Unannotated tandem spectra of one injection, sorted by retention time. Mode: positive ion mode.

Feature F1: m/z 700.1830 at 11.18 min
mass=117.094;height=14, mass=373.237;height=13, mass=380.248;height=13, mass=389.253;height=17, mass=409.270;height=21, mass=431.281;height=15, mass=431.785;height=15, mass=433.277;height=18, mass=438.289;height=22, mass=438.793;height=13,
mass=447.296;height=17, mass=460.301;height=20, mass=460.803;height=14, mass=467.311;height=19, mass=489.323;height=17, mass=496.330;height=16, mass=525.353;height=13, mass=547.364;height=13, mass=563.378;height=16, mass=607.401;height=14,
mass=621.420;height=15, mass=665.447;height=14, mass=679.465;height=18, mass=696.460;height=25, mass=696.713;height=100, mass=696.965;height=73, mass=697.213;height=56, mass=697.469;height=37

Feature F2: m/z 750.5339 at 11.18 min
mass=117.096;height=48, mass=175.136;height=25, mass=186.125;height=24, mass=389.250;height=24, mass=405.246;height=24, mass=409.266;height=34, mass=417.267;height=32, mass=424.276;height=27, mass=438.290;height=31, mass=446.293;height=29,
mass=453.288;height=24, mass=463.288;height=24, mass=504.324;height=27, mass=504.834;height=32, mass=505.336;height=26, mass=511.335;height=24, mass=686.809;height=31, mass=687.137;height=52, mass=687.474;height=46, mass=701.481;height=76,
mass=701.811;height=97, mass=702.143;height=100, mass=702.479;height=29, mass=730.838;height=25, mass=731.160;height=26, mass=746.841;height=28, mass=747.857;height=24, mass=748.521;height=25

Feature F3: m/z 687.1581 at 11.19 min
mass=117.095;height=31, mass=351.230;height=29, mass=380.248;height=44, mass=389.251;height=50, mass=409.268;height=73, mass=438.291;height=54, mass=447.294;height=50, mass=467.311;height=51, mass=467.814;height=28, mass=496.332;height=39,
mass=496.835;height=32, mass=505.337;height=44, mass=563.378;height=39, mass=621.419;height=41, mass=679.462;height=58, mass=685.456;height=100

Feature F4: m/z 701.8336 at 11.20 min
mass=117.095;height=73, mass=373.239;height=75, mass=380.251;height=73, mass=402.264;height=90, mass=409.270;height=80, mass=433.279;height=76, mass=438.291;height=94, mass=460.304;height=100, mass=467.309;height=74, mass=489.326;height=82,
mass=496.334;height=85, mass=621.426;height=71, mass=679.461;height=70, mass=686.811;height=84

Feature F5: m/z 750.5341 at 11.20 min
mass=117.095;height=27, mass=157.129;height=28, mass=405.244;height=25, mass=417.269;height=29, mass=424.276;height=25, mass=431.286;height=23, mass=446.286;height=34, mass=460.304;height=23, mass=475.314;height=23, mass=504.329;height=42,
mass=533.344;height=23, mass=621.411;height=28, mass=686.805;height=65, mass=687.142;height=47, mass=687.478;height=45, mass=701.483;height=55, mass=701.815;height=100, mass=702.154;height=84, mass=730.838;height=25, mass=731.167;height=25,
mass=737.504;height=24

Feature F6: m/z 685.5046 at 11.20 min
mass=117.095;height=55, mass=186.127;height=34, mass=313.203;height=30, mass=371.244;height=34, mass=380.250;height=75, mass=389.254;height=92, mass=409.270;height=99, mass=438.293;height=100, mass=438.792;height=33, mass=447.293;height=89,
mass=467.311;height=83, mass=467.812;height=57, mass=496.333;height=83, mass=496.832;height=39, mass=505.335;height=82, mass=525.352;height=53, mass=525.856;height=32, mass=554.378;height=35, mass=563.382;height=56, mass=621.417;height=81,
mass=679.462;height=77, mass=680.467;height=38, mass=681.965;height=31, mass=682.131;height=49, mass=682.202;height=37, mass=682.463;height=94, mass=682.707;height=31, mass=682.805;height=59

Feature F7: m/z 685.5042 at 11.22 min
mass=117.095;height=50, mass=175.137;height=35, mass=186.127;height=36, mass=313.201;height=31, mass=351.229;height=53, mass=371.244;height=42, mass=380.249;height=53, mass=389.253;height=88, mass=409.269;height=100, mass=409.772;height=48,
mass=438.290;height=98, mass=438.794;height=54, mass=447.296;height=74, mass=467.314;height=91, mass=467.813;height=59, mass=496.332;height=68, mass=496.835;height=41, mass=505.338;height=73, mass=525.355;height=38, mass=554.370;height=34,
mass=563.381;height=62, mass=621.422;height=80, mass=679.463;height=76, mass=680.473;height=37, mass=682.136;height=36, mass=682.466;height=56

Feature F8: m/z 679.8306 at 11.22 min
mass=117.095;height=37, mass=157.107;height=25, mass=175.136;height=41, mass=186.127;height=29, mass=233.179;height=24, mass=313.199;height=31, mass=331.213;height=25, mass=342.225;height=20, mass=351.226;height=32, mass=371.245;height=30,
mass=380.249;height=56, mass=380.749;height=25, mass=389.253;height=53, mass=409.268;height=89, mass=409.772;height=44, mass=438.292;height=100, mass=438.793;height=56, mass=447.296;height=73, mass=467.310;height=96, mass=467.816;height=49,
mass=496.335;height=80, mass=496.836;height=31, mass=505.340;height=41, mass=525.355;height=52, mass=525.853;height=43, mass=554.378;height=30, mass=563.382;height=30, mass=621.422;height=31

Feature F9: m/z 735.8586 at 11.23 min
mass=99.083;height=17, mass=115.080;height=18, mass=117.096;height=32, mass=132.105;height=29, mass=157.125;height=18, mass=366.227;height=20, mass=409.264;height=21, mass=424.275;height=22, mass=438.294;height=22, mass=447.297;height=19,
mass=453.294;height=18, mass=467.317;height=16, mass=505.339;height=26, mass=569.385;height=18, mass=621.430;height=16, mass=679.466;height=21, mass=686.807;height=78, mass=687.144;height=100, mass=687.473;height=96, mass=687.816;height=46,
mass=688.140;height=19, mass=716.155;height=31, mass=716.492;height=62, mass=716.827;height=38, mass=717.163;height=22, mass=717.496;height=15, mass=733.169;height=25, mass=733.489;height=16

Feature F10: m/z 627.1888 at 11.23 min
mass=623.664;height=25, mass=624.445;height=100, mass=624.960;height=96, mass=625.390;height=25

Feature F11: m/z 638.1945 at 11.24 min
mass=438.287;height=36, mass=525.358;height=45, mass=635.414;height=100

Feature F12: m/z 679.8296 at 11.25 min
mass=117.095;height=46, mass=175.137;height=23, mass=186.128;height=20, mass=233.177;height=18, mass=313.201;height=27, mass=331.213;height=17, mass=351.228;height=37, mass=371.241;height=22, mass=380.248;height=63, mass=380.751;height=25,
mass=389.255;height=56, mass=409.270;height=88, mass=409.771;height=40, mass=438.290;height=100, mass=438.795;height=36, mass=447.293;height=52, mass=467.311;height=78, mass=467.813;height=46, mass=468.313;height=18, mass=496.334;height=84,
mass=496.834;height=33, mass=505.336;height=41, mass=525.354;height=40, mass=525.854;height=21, mass=554.374;height=28, mass=563.381;height=27, mass=583.392;height=20, mass=621.419;height=25

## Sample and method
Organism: Mus musculus
Mass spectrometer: impact
Latitude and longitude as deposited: 32.84 N, 117.26 W
Method: LC-MS C18 positive ESI, maXis Impact
Treatment: uninfected control
Health: healthy
Extract: 50% methanol
Infection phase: post
Material: feces
Time: day 64 post-infection
Tags: Chagas, fecal, Trypanosoma cruzi
